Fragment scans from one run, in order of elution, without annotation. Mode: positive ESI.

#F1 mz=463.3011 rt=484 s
[98.033,48], [127.038,50], [156.084,43], [163.109,55], [207.066,41]
[269.877,62], [337.158,114], [461.333,46], [463.303,999]

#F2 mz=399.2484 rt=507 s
[107.088,34], [108.086,36], [121.101,38], [149.097,39], [218.125,26]
[283.265,44], [306.174,37], [339.244,33], [341.228,33], [345.085,37]
[355.262,53], [356.264,45], [382.742,36], [384.148,48], [397.318,39]
[399.250,999]

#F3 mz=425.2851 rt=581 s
[153.053,70], [158.972,76], [175.115,76], [359.214,89], [383.229,47]
[391.226,57], [422.262,86], [423.260,59], [423.317,61], [425.287,999]

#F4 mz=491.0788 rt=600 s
[121.030,55], [149.023,999], [149.914,96], [150.025,68], [172.955,55]
[174.952,58], [175.088,73], [205.080,117], [283.171,50], [299.125,99]
[417.024,49], [419.016,85], [470.129,77], [481.862,73], [489.082,229]
[489.379,57], [491.076,255]

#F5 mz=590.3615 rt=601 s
[418.213,49], [432.194,51], [447.213,65], [448.223,54], [460.226,192]
[461.229,238], [462.234,69], [487.246,51], [491.230,55], [492.251,111]
[505.222,155], [506.225,51], [519.244,82], [533.253,999], [534.256,228]
[564.228,100], [565.278,59], [590.364,74]

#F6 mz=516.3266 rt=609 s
[137.139,96], [147.118,91], [175.109,100], [202.121,241], [203.112,82]
[220.133,147], [239.238,112], [248.126,149], [261.103,110], [266.138,91]
[282.041,90], [344.184,280], [401.248,100], [404.209,145], [456.311,149]
[477.337,92], [513.344,106], [516.329,999]

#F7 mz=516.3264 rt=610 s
[137.137,42], [147.128,37], [159.102,59], [175.118,40], [202.122,77]
[221.119,49], [230.114,38], [233.132,51], [239.234,202], [247.107,66]
[248.128,61], [257.250,137], [258.257,76], [266.137,92], [345.185,37]
[478.326,56], [513.360,41], [516.328,999]

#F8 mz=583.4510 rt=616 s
[171.117,69], [293.153,50], [325.216,98], [367.216,54], [581.395,60]
[583.450,999]

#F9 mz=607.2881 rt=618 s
[327.218,59], [460.217,78], [461.229,87], [462.248,47], [506.213,74]
[506.261,45], [507.276,48], [520.244,54], [533.251,375], [534.259,136]
[535.266,248], [536.267,80], [537.265,52], [547.301,49], [574.529,40]
[579.254,52], [605.409,43], [607.291,999]

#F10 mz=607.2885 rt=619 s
[435.254,32], [447.216,31], [448.221,30], [460.226,70], [461.232,40]
[462.240,27], [474.234,41], [489.264,42], [506.237,32], [519.247,34]
[533.255,423], [534.261,173], [535.270,255], [536.275,73], [578.251,37]
[579.309,30], [605.421,39], [607.293,999]

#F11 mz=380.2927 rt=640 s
[94.064,86], [95.084,74], [107.085,71], [120.044,120], [121.097,150]
[162.089,118], [163.152,71], [177.165,290], [189.165,299], [190.163,91]
[203.178,87], [218.152,129], [259.242,88], [336.392,72], [378.160,55]
[378.302,72], [380.294,999]

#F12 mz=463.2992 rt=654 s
[109.099,101], [123.115,48], [133.103,49], [157.057,79], [161.134,55]
[191.102,77], [201.163,65], [206.166,76], [351.180,64], [381.348,67]
[382.358,114], [382.400,77], [409.348,54], [425.370,49], [427.356,138]
[445.370,65], [461.345,54], [463.304,999]

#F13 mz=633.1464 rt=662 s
[459.215,72], [473.234,77], [476.220,52], [485.236,57], [486.208,55]
[503.244,84], [515.243,55], [549.287,119], [559.271,999], [560.271,89]
[578.292,82], [587.265,271], [588.265,52], [591.297,60], [605.292,76]
[619.290,325], [631.405,56], [633.150,96]

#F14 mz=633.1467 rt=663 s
[225.060,121], [248.170,116], [266.133,168], [281.052,158], [293.175,148]
[301.055,101], [371.103,132], [374.088,116], [459.213,114], [485.225,107]
[503.240,101], [559.267,480], [578.279,152], [587.265,132], [619.295,140]
[631.406,125], [631.431,121], [633.148,999]

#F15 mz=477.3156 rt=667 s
[151.079,24], [153.053,79], [154.059,38], [171.066,20], [179.177,18]
[253.063,49], [305.179,40], [311.288,30], [312.294,17], [365.195,57]
[461.337,21], [477.318,999]

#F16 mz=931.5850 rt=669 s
[223.082,64], [233.175,50], [311.295,98], [375.177,69], [477.318,999]
[478.325,222], [479.334,106], [545.230,52], [565.251,92], [566.307,45]
[593.275,71], [594.270,85], [605.277,63], [608.255,63], [647.435,93]
[659.266,60], [885.542,46], [931.588,236]

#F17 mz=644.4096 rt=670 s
[207.138,110], [208.135,116], [223.098,179], [228.138,248], [234.150,165]
[262.144,241], [274.147,107], [280.155,205], [472.258,122], [526.383,108]
[533.300,117], [534.296,129], [537.260,123], [584.395,334], [585.402,140]
[586.408,149], [641.446,226], [644.414,999]

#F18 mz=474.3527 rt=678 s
[107.052,60], [125.060,251], [135.045,200], [148.088,81], [153.055,999]
[154.054,57], [171.065,466], [172.066,61], [252.148,78], [283.192,84]
[362.234,82], [365.190,146], [417.285,114], [443.309,87], [470.108,76]
[471.394,77], [472.347,193], [474.354,631]

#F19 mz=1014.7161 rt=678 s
[236.128,55], [254.132,45], [388.246,48], [477.323,112], [478.314,91]
[500.378,98], [501.401,117], [547.468,67], [558.373,171], [559.390,72]
[560.389,999], [561.393,253], [562.407,63], [563.364,136], [564.396,92]
[1011.563,80], [1012.606,55]

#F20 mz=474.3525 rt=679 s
[153.054,231], [154.060,62], [165.090,69], [171.067,379], [236.123,116]
[284.196,55], [305.174,110], [362.235,102], [365.189,55], [456.360,51]
[461.379,77], [471.422,55], [472.343,110], [474.356,999]

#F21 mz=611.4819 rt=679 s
[109.103,75], [223.093,68], [313.275,79], [590.592,51], [609.415,72]
[611.486,999]

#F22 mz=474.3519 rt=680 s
[125.062,75], [153.056,37], [249.066,40], [251.184,53], [305.127,64]
[362.228,61], [363.237,70], [399.183,49], [417.258,32], [452.222,43]
[471.327,38], [471.376,43], [472.339,49], [474.355,999]

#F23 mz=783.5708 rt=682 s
[119.085,30], [184.071,33], [189.016,38], [301.142,127], [361.210,30]
[361.781,32], [387.312,29], [391.281,216], [392.280,64], [393.297,999]
[394.302,159], [395.306,78], [413.266,840], [414.266,165], [414.339,38]
[415.270,53], [621.312,57], [780.644,31]

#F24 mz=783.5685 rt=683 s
[128.161,21], [189.017,45], [279.150,26], [301.141,117], [303.150,31]
[391.281,599], [392.286,140], [393.137,29], [393.297,579], [394.297,180]
[395.305,23], [397.292,24], [413.266,999], [414.270,291], [415.272,52]
[561.272,28], [779.571,41], [781.572,22]

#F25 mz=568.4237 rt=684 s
[119.089,159], [121.096,205], [131.084,148], [133.098,151], [145.101,318]
[147.116,204], [157.104,164], [159.117,126], [171.116,216], [175.148,172]
[209.130,197], [211.154,129], [225.159,132], [338.256,217], [476.369,238]
[477.368,134], [550.423,140], [568.426,999]

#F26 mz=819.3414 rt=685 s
[177.168,38], [184.075,55], [429.239,80], [430.242,61], [431.237,46]
[495.333,37], [518.153,80], [520.183,39], [545.152,68], [546.158,999]
[546.340,39], [547.159,578], [547.255,42], [548.163,164], [550.131,49]
[550.343,45], [551.170,36], [819.341,641]

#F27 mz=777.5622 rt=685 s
[279.157,29], [301.141,76], [391.282,885], [392.283,160], [413.266,999]
[414.268,183], [777.567,92]

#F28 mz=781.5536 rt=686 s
[171.006,22], [279.157,29], [301.141,119], [391.282,867], [392.285,186]
[393.289,49], [413.267,999], [414.269,289], [415.271,55]

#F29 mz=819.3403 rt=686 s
[413.275,44], [429.241,52], [432.372,27], [449.327,32], [452.105,33]
[494.386,30], [517.151,29], [518.164,71], [529.160,35], [545.148,67]
[546.157,999], [547.162,464], [548.166,138], [549.161,48], [550.126,43]
[551.131,44], [719.458,35], [819.347,570]

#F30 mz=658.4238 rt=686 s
[123.115,58], [150.128,48], [216.101,57], [228.137,97], [234.117,40]
[246.148,131], [265.144,48], [274.144,95], [291.155,37], [292.153,104]
[293.155,69], [426.254,50], [486.287,82], [538.380,62], [539.392,41]
[598.407,97], [599.408,49], [658.430,999]

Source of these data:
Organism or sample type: Cyanobacteria
Instrument: maXis
Preparation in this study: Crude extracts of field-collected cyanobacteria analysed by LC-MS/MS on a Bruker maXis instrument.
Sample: material: field-collected marine cyanobacteria crude extract; method: maXis LC-MS/MS
Title: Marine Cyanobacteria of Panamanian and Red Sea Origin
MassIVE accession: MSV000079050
